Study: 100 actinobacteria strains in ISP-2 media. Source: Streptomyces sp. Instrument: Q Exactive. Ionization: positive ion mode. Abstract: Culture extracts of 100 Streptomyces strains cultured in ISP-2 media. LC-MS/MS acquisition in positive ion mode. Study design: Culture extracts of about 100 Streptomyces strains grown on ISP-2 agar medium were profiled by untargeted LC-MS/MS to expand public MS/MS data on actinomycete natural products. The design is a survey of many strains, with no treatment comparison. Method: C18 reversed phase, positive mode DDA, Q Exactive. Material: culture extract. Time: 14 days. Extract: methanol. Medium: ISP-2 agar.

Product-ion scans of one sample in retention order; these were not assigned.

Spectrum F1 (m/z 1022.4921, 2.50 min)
(283.141 1)
(397.184 2)
(415.195 2)
(440.227 2)
(495.185 1)
(512.210 12)
(782.417 2)
(794.340 3)
(879.430 3)
(890.405 1)
(907.424 3)
(925.437 6)
(1005.461 1)
(1022.490 100)

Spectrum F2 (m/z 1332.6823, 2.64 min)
(169.097 22)
(240.134 12)
(297.156 26)
(309.192 13)
(323.171 17)
(337.186 36)
(351.167 26)
(422.204 29)
(426.199 27)
(465.246 13)
(557.294 100)
(594.289 12)
(725.383 91)
(893.474 48)

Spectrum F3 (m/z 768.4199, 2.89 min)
(120.081 3)
(169.097 5)
(211.144 3)
(215.139 5)
(243.134 19)
(244.128 4)
(245.113 100)
(246.117 6)
(282.181 5)
(316.151 4)
(356.218 5)
(411.224 8)
(413.203 26)
(526.287 4)

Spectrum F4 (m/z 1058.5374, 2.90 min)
(169.097 21)
(187.108 10)
(215.103 17)
(240.134 35)
(323.172 10)
(341.182 22)
(355.161 35)
(383.193 17)
(438.198 11)
(454.230 22)
(456.209 46)
(569.293 20)
(587.304 100)
(588.307 11)

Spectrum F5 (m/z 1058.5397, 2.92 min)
(169.097 20)
(187.108 11)
(215.103 15)
(240.134 37)
(323.172 15)
(341.182 23)
(355.161 37)
(383.193 19)
(438.198 14)
(454.230 22)
(456.209 47)
(569.293 21)
(587.304 100)
(588.306 10)

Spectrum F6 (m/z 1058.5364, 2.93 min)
(169.097 17)
(187.108 9)
(215.103 20)
(240.134 36)
(314.172 13)
(323.171 11)
(341.182 19)
(355.162 34)
(383.193 16)
(438.199 9)
(454.230 20)
(456.209 49)
(569.293 13)
(587.304 100)

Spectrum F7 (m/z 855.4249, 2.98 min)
(116.071 4)
(126.055 5)
(195.113 7)
(213.123 44)
(310.176 25)
(311.180 2)
(350.135 6)
(407.229 100)
(408.233 9)
(447.188 5)
(518.263 2)
(546.255 2)

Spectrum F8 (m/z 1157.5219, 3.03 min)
(256.145 11)
(283.140 10)
(284.139 25)
(341.161 14)
(396.224 11)
(398.167 24)
(428.193 11)
(483.256 7)
(511.251 31)
(629.267 8)
(630.252 16)
(647.279 100)
(648.281 8)
(760.364 10)

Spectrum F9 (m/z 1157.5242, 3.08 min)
(256.144 8)
(283.140 10)
(284.139 28)
(341.162 14)
(396.224 9)
(398.167 26)
(428.193 14)
(494.224 7)
(497.215 8)
(511.252 29)
(629.268 9)
(630.253 18)
(647.279 100)
(648.280 8)

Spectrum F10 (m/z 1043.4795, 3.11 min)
(256.145 16)
(283.140 14)
(284.139 44)
(341.161 12)
(396.224 18)
(398.167 45)
(428.193 14)
(483.256 13)
(494.224 11)
(511.251 49)
(515.225 10)
(533.236 100)
(534.239 10)
(646.320 11)

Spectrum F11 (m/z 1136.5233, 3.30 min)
(155.082 10)
(284.124 60)
(312.156 10)
(369.214 22)
(397.208 70)
(468.281 12)
(496.277 38)
(610.320 14)
(625.319 16)
(709.389 13)
(807.425 11)
(825.436 100)
(826.438 12)
(923.412 23)

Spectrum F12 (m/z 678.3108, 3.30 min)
(120.081 100)
(169.061 5)
(186.087 15)
(205.097 6)
(215.066 7)
(235.108 7)
(242.150 13)
(243.134 12)
(260.160 5)
(300.155 6)
(333.156 6)
(334.140 20)
(362.135 24)
(419.156 11)

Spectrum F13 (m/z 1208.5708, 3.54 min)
(283.140 3)
(399.223 2)
(440.224 2)
(460.074 2)
(512.211 16)
(794.347 3)
(879.429 2)
(887.139 2)
(907.428 3)
(968.499 2)
(1022.489 5)
(1178.112 2)
(1205.941 2)
(1208.569 100)

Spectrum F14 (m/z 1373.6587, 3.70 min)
(167.082 6)
(212.103 46)
(229.155 100)
(314.151 6)
(440.251 46)
(516.208 13)
(534.219 39)
(553.335 9)
(605.256 9)
(647.305 8)
(803.322 7)
(821.332 8)
(916.404 9)
(934.415 16)

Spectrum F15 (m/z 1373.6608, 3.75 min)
(167.081 9)
(212.103 52)
(229.155 100)
(343.197 9)
(419.193 8)
(440.251 46)
(516.209 13)
(534.220 42)
(553.333 7)
(647.303 7)
(803.321 10)
(821.331 7)
(916.403 14)
(934.417 14)

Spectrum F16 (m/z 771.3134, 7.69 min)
(145.097 4)
(339.264 4)
(387.051 55)
(388.055 5)
(415.046 10)
(433.057 100)
(434.060 10)
(771.314 26)

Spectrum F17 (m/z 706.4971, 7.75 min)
(109.101 7)
(111.117 3)
(121.101 3)
(123.117 4)
(135.117 3)
(233.227 3)
(251.237 5)
(315.253 4)
(325.274 8)
(564.507 8)
(565.482 100)
(565.520 22)
(566.486 18)
(566.523 3)

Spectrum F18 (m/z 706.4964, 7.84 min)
(109.101 5)
(111.117 3)
(121.101 4)
(123.117 3)
(135.117 3)
(233.226 3)
(251.237 6)
(315.253 5)
(325.274 9)
(564.508 8)
(565.482 100)
(565.520 24)
(566.486 19)
(566.523 4)

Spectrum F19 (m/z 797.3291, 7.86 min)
(123.080 3)
(145.097 3)
(365.280 3)
(387.051 50)
(388.054 4)
(415.047 8)
(433.057 100)
(434.060 9)
(797.330 24)

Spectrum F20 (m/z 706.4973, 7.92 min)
(109.101 5)
(111.117 3)
(121.101 3)
(123.117 3)
(135.117 4)
(233.227 3)
(251.237 5)
(315.254 4)
(325.274 10)
(564.508 7)
(565.482 100)
(565.520 24)
(566.486 18)
(566.524 4)

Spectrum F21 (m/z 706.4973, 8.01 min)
(109.101 5)
(121.101 3)
(123.117 4)
(135.117 3)
(149.132 2)
(233.226 3)
(251.237 6)
(315.253 6)
(325.274 9)
(564.507 7)
(565.482 100)
(565.520 25)
(566.486 21)
(566.524 4)

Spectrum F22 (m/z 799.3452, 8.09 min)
(145.097 3)
(367.296 4)
(387.051 52)
(388.054 4)
(415.046 10)
(433.057 100)
(434.060 8)
(799.345 29)

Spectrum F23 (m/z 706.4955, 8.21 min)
(109.101 6)
(111.117 3)
(121.101 3)
(123.117 4)
(135.117 3)
(137.133 3)
(251.237 7)
(315.253 4)
(325.274 11)
(564.508 9)
(565.482 100)
(565.520 38)
(566.486 17)
(566.523 6)

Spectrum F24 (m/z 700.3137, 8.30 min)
(164.008 2)
(659.288 100)
(660.291 20)
(700.314 19)

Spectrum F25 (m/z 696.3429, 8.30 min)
(313.274 2)
(314.277 3)
(393.086 3)
(525.180 29)
(526.184 3)
(553.481 4)
(554.486 41)
(555.490 13)
(581.243 100)
(582.247 15)
(637.306 31)
(638.309 7)

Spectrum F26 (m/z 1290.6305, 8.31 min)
(123.080 3)
(135.886 2)
(469.117 2)
(525.181 18)
(526.184 5)
(537.487 2)
(553.484 2)
(581.243 97)
(582.247 35)
(637.306 100)
(638.309 42)
(646.224 2)

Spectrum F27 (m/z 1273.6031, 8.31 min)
(103.947 3)
(163.980 3)
(180.993 3)
(243.928 3)
(369.295 3)
(393.087 4)
(424.333 3)
(469.117 5)
(525.180 26)
(581.243 100)
(582.247 6)
(637.306 31)
(731.525 3)
(756.412 3)

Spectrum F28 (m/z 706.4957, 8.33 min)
(109.101 9)
(111.117 5)
(123.117 4)
(135.117 4)
(137.132 4)
(233.227 3)
(251.237 6)
(315.253 5)
(325.274 10)
(564.508 12)
(565.482 100)
(565.520 58)
(566.485 23)
(566.523 11)

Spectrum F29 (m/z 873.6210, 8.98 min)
(315.157 3)
(441.298 84)
(442.301 11)
(455.313 100)
(456.316 13)
(482.325 3)
(496.340 5)

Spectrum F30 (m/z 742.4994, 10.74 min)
(120.966 14)
(164.008 18)
(331.261 12)
(345.277 12)
(427.222 13)
(441.238 10)
(579.498 21)
(600.505 5)
(601.480 65)
(602.484 13)
(619.490 5)
(699.457 100)
(700.462 18)
(742.499 19)

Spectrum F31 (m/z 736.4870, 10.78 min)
(158.964 3)
(167.980 12)
(185.990 4)
(226.952 6)
(315.227 3)
(362.926 1)
(401.207 7)
(429.238 3)
(466.231 8)
(494.262 3)
(594.518 4)
(595.526 4)
(693.445 4)
(736.487 100)

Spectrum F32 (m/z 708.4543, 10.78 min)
(167.978 9)
(185.988 4)
(327.290 4)
(387.191 3)
(401.207 8)
(452.215 4)
(466.231 7)
(565.482 3)
(566.485 21)
(566.523 11)
(567.496 55)
(568.501 8)
(665.412 4)
(708.456 100)

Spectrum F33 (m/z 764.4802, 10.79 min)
(158.964 2)
(167.980 12)
(226.022 4)
(226.952 6)
(240.967 2)
(303.191 8)
(317.207 6)
(427.223 2)
(492.246 5)
(506.261 6)
(609.546 6)
(721.435 2)
(724.448 7)
(764.481 100)

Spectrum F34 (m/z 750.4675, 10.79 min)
(158.964 6)
(167.980 27)
(185.990 7)
(226.952 15)
(240.967 9)
(303.191 21)
(401.206 5)
(466.231 5)
(492.246 15)
(595.530 58)
(596.534 11)
(608.533 22)
(609.537 11)
(750.463 100)

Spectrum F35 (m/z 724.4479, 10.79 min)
(164.008 4)
(167.980 24)
(226.021 4)
(226.952 10)
(303.191 9)
(401.206 5)
(466.231 12)
(480.245 4)
(577.518 5)
(582.515 14)
(583.517 4)
(680.432 4)
(708.167 4)
(724.448 100)

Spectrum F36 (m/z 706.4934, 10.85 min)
(109.101 6)
(111.117 4)
(121.101 3)
(123.117 5)
(135.117 4)
(137.133 4)
(251.237 7)
(315.253 4)
(325.274 9)
(564.508 5)
(565.482 100)
(565.520 58)
(566.485 22)
(566.523 12)
